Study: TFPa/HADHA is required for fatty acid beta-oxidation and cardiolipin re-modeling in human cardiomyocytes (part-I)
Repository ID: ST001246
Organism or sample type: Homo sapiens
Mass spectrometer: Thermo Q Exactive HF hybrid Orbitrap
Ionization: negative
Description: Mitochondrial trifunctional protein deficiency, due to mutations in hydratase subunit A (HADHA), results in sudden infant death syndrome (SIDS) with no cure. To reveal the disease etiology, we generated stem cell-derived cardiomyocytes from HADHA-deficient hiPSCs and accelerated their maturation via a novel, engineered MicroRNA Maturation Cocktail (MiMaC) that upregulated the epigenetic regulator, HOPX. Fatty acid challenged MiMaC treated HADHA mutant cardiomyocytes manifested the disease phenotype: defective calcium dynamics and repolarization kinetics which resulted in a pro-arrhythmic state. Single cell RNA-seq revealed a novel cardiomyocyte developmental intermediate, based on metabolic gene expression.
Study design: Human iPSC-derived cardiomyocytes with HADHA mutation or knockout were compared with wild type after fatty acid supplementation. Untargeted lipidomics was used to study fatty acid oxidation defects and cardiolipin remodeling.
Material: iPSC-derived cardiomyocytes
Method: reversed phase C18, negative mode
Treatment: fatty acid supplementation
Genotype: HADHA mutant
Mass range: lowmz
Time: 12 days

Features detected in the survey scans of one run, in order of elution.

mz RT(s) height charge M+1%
212.928 81 1.5e5 - -
208.352 81 1.4e5 - -
215.898 81 1.3e5 - -
452.278 82 6.6e5 1 28
132.019 82 5.6e5 - -
120.055 82 4.7e5 - -
116.933 82 2.0e5 - -
100.932 82 9.4e5 - -
580.362 82 7.1e5 1 30
114.935 82 4.4e5 - -
299.259 82 3.2e5 1 22
502.375 82 2.6e5 1 29
489.278 82 2.3e5 1 26
107.024 82 2.3e5 - -
376.307 82 2.1e5 - -
566.347 82 1.5e5 - -
111.019 82 1.5e5 - -
266.179 82 1.3e5 - -
478.294 83 2.0e5 1 30
305.249 83 1.5e5 - -
211.226 84 1.4e5 - -
116.971 84 2.0e5 - -
361.187 85 1.9e5 - -
424.344 85 2.2e5 1 34
470.349 86 3.2e5 1 33
122.035 86 3.1e5 - -
489.260 86 2.1e5 - -
528.309 86 1.7e5 - -
106.040 86 5.8e5 - -
212.134 86 5.7e5 - -
277.217 87 1.0e6 1 17
212.017 87 7.1e5 - -
109.039 87 4.2e5 - -
311.202 87 1.5e5 - -
212.062 87 1.1e6 - -
171.102 88 2.4e5 - -
117.045 88 1.6e5 - -
116.927 88 7.4e5 - -
566.347 88 3.4e5 1 30
264.161 88 1.3e5 - -
212.131 89 7.6e5 - -
301.160 89 1.1e6 1 22
141.000 90 4.2e5 - -
212.056 90 2.3e5 - -
478.294 90 1.0e6 1 26
554.347 90 2.0e5 1 18
671.269 90 1.8e5 1 32
127.000 91 7.5e5 - -
568.363 91 7.7e5 1 27
538.352 92 3.7e5 1 33
106.040 92 5.8e5 - -
339.233 94 3.9e5 1 32
518.287 94 2.3e5 1 36
494.243 94 1.7e5 - -
116.927 94 9.4e5 - -
214.080 94 5.4e5 - -
212.134 94 5.4e5 - -
127.000 95 6.9e5 - -
540.368 95 2.1e5 1 29
116.927 96 1.0e6 - -
119.946 96 4.2e5 - -
506.289 96 2.0e5 1 33
143.990 96 1.9e5 - -
116.971 97 2.9e5 - -
121.943 97 1.5e5 - -
299.006 97 1.4e5 - -
212.128 97 5.5e5 - -
556.305 97 3.5e5 1 37
358.296 98 2.5e5 1 32
489.278 99 2.2e5 1 42
212.020 99 6.6e5 - -
141.000 99 4.2e5 1 9
212.090 99 3.5e5 - -
544.318 100 5.2e5 1 27
120.056 100 5.1e5 1 6
505.255 100 2.6e5 1 15
570.342 100 1.9e5 - -
652.346 100 1.4e5 1 50
636.350 100 3.4e5 1 26
650.366 100 2.8e5 1 28
571.337 100 2.5e5 1 27
494.325 100 2.3e5 1 17
626.321 100 1.5e5 - -
421.273 100 1.5e5 - -
106.040 101 5.5e5 - -
122.035 101 2.5e5 - -
142.040 101 2.0e5 - -
141.000 102 5.2e5 - -
361.192 102 2.6e5 1 18
105.045 102 1.5e5 - -
339.210 103 2.4e5 - -
385.236 103 7.9e5 1 26
212.017 103 7.6e5 - -
371.220 103 4.2e5 1 32
387.216 103 2.7e5 - -
212.093 103 2.7e5 - -
607.473 103 2.1e5 1 45
402.276 103 1.4e5 - -
467.239 103 1.4e5 - -
461.223 103 1.3e5 - -
127.000 104 7.2e5 - -
388.210 104 2.2e5 1 20
215.896 104 1.4e5 - -
566.383 104 1.3e5 - -
211.227 105 2.0e5 - -
212.927 105 1.9e5 - -
212.132 106 7.3e5 1 10
219.175 106 1.7e5 - -
119.946 106 5.0e5 - -
143.990 106 1.9e5 - -
121.943 106 1.5e5 - -
299.006 108 1.5e5 - -
241.217 108 1.1e6 1 15
387.275 108 1.6e5 - -
116.927 109 8.7e5 - -
489.278 109 3.4e5 1 26
212.015 109 5.6e5 - -
143.990 109 2.0e5 - -
127.000 110 6.9e5 - -
361.236 110 1.7e5 1 16
245.191 110 1.8e5 - -
116.971 111 2.9e5 - -
119.946 112 4.9e5 - -
116.927 112 8.4e5 - -
118.968 112 1.3e5 - -
582.378 113 7.1e5 1 37
212.020 113 6.9e5 - -
106.040 113 5.4e5 - -
568.363 113 2.5e5 1 27
413.247 115 7.3e5 1 26
212.015 115 4.7e5 - -
127.000 115 7.2e5 1 3
116.927 115 8.9e5 - -
239.059 116 4.1e5 - -
211.228 117 1.3e5 - -
242.176 117 1.3e5 - -
212.065 117 9.6e5 - -
127.000 117 7.2e5 - -
106.040 117 5.3e5 1 6
212.129 118 6.9e5 1 11
212.015 118 5.4e5 - -
413.291 119 9.9e5 1 24
486.380 119 5.9e5 1 28
399.275 119 3.1e5 1 23
472.365 119 1.8e5 1 33
246.981 119 1.8e5 - -
146.035 119 1.4e5 - -
212.086 120 7.9e5 1 12
119.946 120 4.7e5 - -
267.233 120 2.9e5 - -
156.980 121 1.4e5 - -
212.133 121 7.0e5 - -
212.129 122 6.0e5 - -
358.296 122 1.3e5 - -
148.051 123 1.9e5 - -
463.307 123 2.9e5 1 30
212.056 123 2.3e5 - -
558.334 123 6.3e5 1 23
585.354 123 2.8e5 1 26
664.382 123 2.7e5 1 25
650.366 123 2.4e5 1 43
519.270 123 2.2e5 - -
584.357 123 2.0e5 - -
508.341 123 2.0e5 - -
666.361 123 1.7e5 1 40
118.003 124 2.3e5 - -
115.029 124 1.4e5 - -
212.132 124 7.3e5 - -
565.287 125 1.4e5 - -
212.020 125 6.8e5 - -
413.291 125 2.7e5 1 33
562.313 126 3.9e5 1 30
538.268 126 2.1e5 - -
242.176 126 1.5e5 - -
644.317 126 1.5e5 - -
132.019 128 5.8e5 - -
119.946 128 3.9e5 - -
143.990 128 2.1e5 - -
121.943 128 1.7e5 - -
212.927 129 1.7e5 - -
116.971 130 2.9e5 - -
215.897 130 1.4e5 - -
208.353 130 1.3e5 - -
211.228 130 1.8e5 - -
299.006 131 1.4e5 - -
214.144 132 2.9e5 - -
608.394 132 1.5e5 - -
212.017 132 7.6e5 - -
134.035 132 2.6e5 - -
449.313 132 1.6e5 - -
340.255 133 6.1e5 1 23
304.257 133 5.3e5 - -
109.039 133 4.2e5 - -
157.051 133 2.5e5 - -
355.264 133 1.9e5 - -
136.051 133 1.5e5 - -
339.215 133 1.4e5 - -
116.927 133 9.9e5 - -
212.085 133 7.8e5 - -
514.492 133 6.9e5 1 36
212.134 133 6.3e5 - -
132.056 133 4.1e5 - -
293.176 133 3.2e5 - -
505.376 133 3.0e5 - -
413.222 133 3.0e5 - -
326.239 133 2.6e5 - -
353.281 133 2.4e5 - -
533.455 133 2.3e5 - -
313.192 133 2.1e5 - -
315.254 133 1.7e5 - -
269.088 133 1.5e5 - -
295.226 133 1.4e5 - -
517.511 133 1.3e5 - -
323.220 134 7.4e5 1 21
408.248 134 5.9e5 1 29
120.056 134 5.8e5 - -
587.508 134 4.2e5 - -
419.239 134 3.2e5 - -
159.067 134 2.4e5 - -
254.117 134 1.8e5 - -
374.281 134 2.9e5 - -
344.136 134 2.2e5 - -
208.361 135 1.4e5 - -
212.130 135 8.0e5 - -
439.307 135 4.2e5 - -
425.291 135 1.9e5 - -
373.236 135 1.9e5 - -
106.040 135 6.7e5 - -
130.040 135 4.9e5 - -
141.000 135 4.8e5 - -
121.040 135 2.5e5 - -
387.252 135 2.2e5 - -
121.943 137 1.7e5 - -
215.881 137 1.4e5 - -
405.223 138 1.1e6 1 35
127.000 138 8.1e5 - -
116.927 139 8.6e5 - -
365.246 142 2.6e5 1 21
375.275 143 7.3e5 1 26
212.132 143 7.3e5 1 10
120.055 143 4.4e5 1 5
212.085 143 8.2e5 - -
546.318 143 2.9e5 1 33
522.273 143 1.6e5 - -
212.128 144 4.5e5 - -
211.228 144 1.8e5 - -
215.899 145 1.3e5 - -
212.059 145 3.9e5 - -
212.065 146 7.1e5 - -
141.000 146 4.7e5 - -
400.297 146 2.7e5 - -
321.241 146 1.4e5 - -
796.278 146 3.6e5 1 37
101.932 146 3.5e5 - -
293.176 146 3.2e5 - -
339.208 146 2.0e5 - -
117.045 146 1.9e5 - -
653.302 146 1.8e5 - -
967.565 146 1.8e5 - -
413.268 146 1.8e5 - -
377.237 146 1.7e5 - -
439.238 146 1.7e5 - -
379.297 146 1.6e5 - -
363.252 147 9.8e5 1 25
327.254 147 8.4e5 1 24
118.040 147 6.6e5 - -
106.040 147 5.9e5 - -
349.236 147 4.5e5 1 23
173.828 147 3.7e5 - -
563.505 147 3.5e5 1 48
122.035 147 3.3e5 - -
114.935 147 3.0e5 - -
613.523 147 2.2e5 - -
173.833 147 2.0e5 - -
697.291 147 8.9e5 - -
439.307 147 8.3e5 1 27
120.056 147 5.7e5 - -
365.231 147 3.5e5 - -
156.056 147 1.8e5 - -
403.244 147 1.4e5 - -
795.275 148 7.7e5 - -
447.134 148 3.5e5 - -
425.291 148 3.1e5 1 19
118.003 148 2.1e5 - -
445.255 148 2.0e5 - -
393.295 148 1.9e5 - -
141.052 148 1.9e5 - -
466.330 148 1.3e5 - -
431.239 148 1.3e5 - -
316.104 148 1.3e5 - -
134.035 148 3.0e5 - -
198.059 149 1.6e5 - -
165.978 149 1.5e5 - -
107.024 150 2.3e5 - -
212.019 150 7.4e5 - -
212.925 150 1.7e5 - -
211.227 150 1.6e5 - -
596.394 150 1.6e5 - -
212.016 150 6.9e5 - -
369.241 150 4.0e5 - -
344.136 150 2.0e5 - -
456.182 150 1.5e5 - -
433.336 150 1.4e5 - -
449.313 151 2.2e5 1 38
491.359 151 1.9e5 - -
139.006 151 1.8e5 - -
116.927 151 9.9e5 - -
201.025 151 5.9e5 - -
465.322 153 1.0e6 1 31
451.307 153 4.9e5 1 34
441.278 153 2.9e5 1 31
210.059 153 2.2e5 - -
269.249 153 1.1e6 1 18
212.133 153 7.1e5 - -
391.263 153 5.1e5 1 20
212.022 153 3.1e5 - -
127.000 154 8.2e5 - -
212.016 155 5.8e5 - -
212.129 155 6.6e5 - -
208.352 155 1.4e5 - -
212.134 156 5.3e5 - -
119.946 156 4.5e5 - -
319.264 156 2.0e5 - -
116.927 156 7.7e5 - -
116.971 157 3.0e5 - -
119.946 157 4.6e5 - -
212.052 158 1.5e5 - -
212.100 158 1.4e5 - -
116.927 159 8.0e5 - -
212.131 161 7.8e5 - -
212.021 161 4.2e5 - -
215.897 161 1.3e5 - -
116.927 162 8.5e5 - -
401.291 162 4.5e5 1 39
465.305 162 3.0e5 1 27
143.990 162 2.5e5 - -
391.263 162 1.5e5 - -
148.051 163 1.9e5 - -
211.229 163 1.6e5 - -
212.129 165 5.8e5 - -
141.000 165 4.7e5 - -
127.000 165 7.0e5 - -
116.927 166 8.0e5 - -
449.313 166 2.1e5 1 12
278.153 166 1.4e5 - -
357.280 166 6.9e5 1 32
239.059 167 8.5e5 - -
313.078 167 3.9e5 1 21
223.028 167 2.4e5 - -
212.059 168 3.8e5 - -
212.093 168 2.3e5 - -
212.925 168 2.0e5 - -
211.229 168 1.8e5 - -
122.035 169 2.6e5 - -
127.000 170 8.3e5 - -
212.020 170 6.3e5 - -
212.056 170 2.7e5 - -
112.984 170 2.5e5 - -
395.295 170 2.2e5 - -
212.065 171 7.4e5 - -
212.133 171 7.2e5 - -
188.971 171 2.0e5 - -
122.035 171 2.0e5 - -
141.000 172 4.7e5 - -
270.208 172 2.0e5 - -
295.264 172 2.1e5 - -
212.086 173 9.2e5 1 10
473.306 173 3.8e5 1 46
117.045 174 1.8e5 - -
211.230 174 1.3e5 - -
106.040 175 5.8e5 - -
130.040 175 4.7e5 - -
116.024 175 2.5e5 - -
107.024 175 2.2e5 - -
192.958 175 1.4e5 - -
171.102 175 1.3e5 - -
101.932 175 5.5e5 - -
278.153 175 2.6e5 - -
386.328 175 2.3e5 - -
384.312 175 2.3e5 - -
171.067 175 1.8e5 - -
372.312 175 1.7e5 - -
123.055 175 1.4e5 - -
115.075 175 1.3e5 - -
115.919 176 9.4e5 - -
139.006 176 5.3e5 - -
156.011 176 4.6e5 - -
187.009 176 2.2e5 - -
212.927 176 2.1e5 - -
443.210 176 2.0e5 - -
470.198 176 1.9e5 - -
211.227 176 1.8e5 - -
223.020 176 1.6e5 - -
405.542 176 1.6e5 - -
328.984 176 1.5e5 - -
302.088 176 1.5e5 - -
203.023 176 1.4e5 - -
127.000 176 1.0e6 - -
344.135 176 4.4e5 1 18
220.020 176 2.5e5 - -
